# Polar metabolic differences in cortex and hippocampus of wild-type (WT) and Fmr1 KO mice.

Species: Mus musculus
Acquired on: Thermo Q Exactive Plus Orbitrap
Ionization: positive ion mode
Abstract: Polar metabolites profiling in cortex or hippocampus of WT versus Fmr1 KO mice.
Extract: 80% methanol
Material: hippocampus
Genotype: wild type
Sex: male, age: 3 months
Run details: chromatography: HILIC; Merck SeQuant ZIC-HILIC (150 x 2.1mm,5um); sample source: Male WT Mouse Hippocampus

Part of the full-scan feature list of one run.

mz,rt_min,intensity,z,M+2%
215.154,2.95,6.7e6,1,-
157.079,2.95,6.1e6,-,-
111.092,2.95,5.9e6,-,-
123.050,2.95,4.0e6,-,-
199.180,2.95,3.5e6,1,-
185.110,2.95,2.3e6,1,-
113.108,2.95,2.2e6,-,-
530.529,2.95,1.9e6,-,-
130.159,2.95,1.8e6,1,-
139.123,2.95,1.4e6,-,-
264.268,2.95,1.4e6,-,-
279.093,2.95,1.2e6,1,-
114.128,2.95,1.1e6,-,-
136.062,2.95,1.1e6,-,-
172.112,2.95,1.1e6,-,-
183.185,2.95,1.1e6,-,-
100.112,2.95,1.1e6,-,-
73.077,2.95,9.8e5,-,-
98.984,2.95,9.3e5,-,-
243.185,2.95,7.9e5,-,-
90.092,2.95,7.9e5,-,-
202.180,2.95,7.7e5,-,-
88.076,2.97,3.9e6,1,-
123.041,2.97,1.2e6,-,-
123.047,2.97,1.1e6,-,-
123.049,2.97,1.1e6,-,-
96.045,2.97,8.6e5,-,-
123.060,3.00,3.6e6,-,-
123.055,3.07,4.8e8,1,-
124.052,3.07,3.9e6,1,-
144.982,3.14,3.4e6,-,-
246.170,3.14,2.0e6,-,-
104.107,3.14,2.0e6,-,-
153.066,3.14,1.6e6,-,-
146.980,3.14,1.4e6,-,-
98.984,3.14,9.8e5,-,-
80.050,3.17,2.2e6,1,-
530.529,3.17,1.5e6,-,-
284.331,3.17,9.8e5,-,-
250.093,3.24,1.5e6,1,-
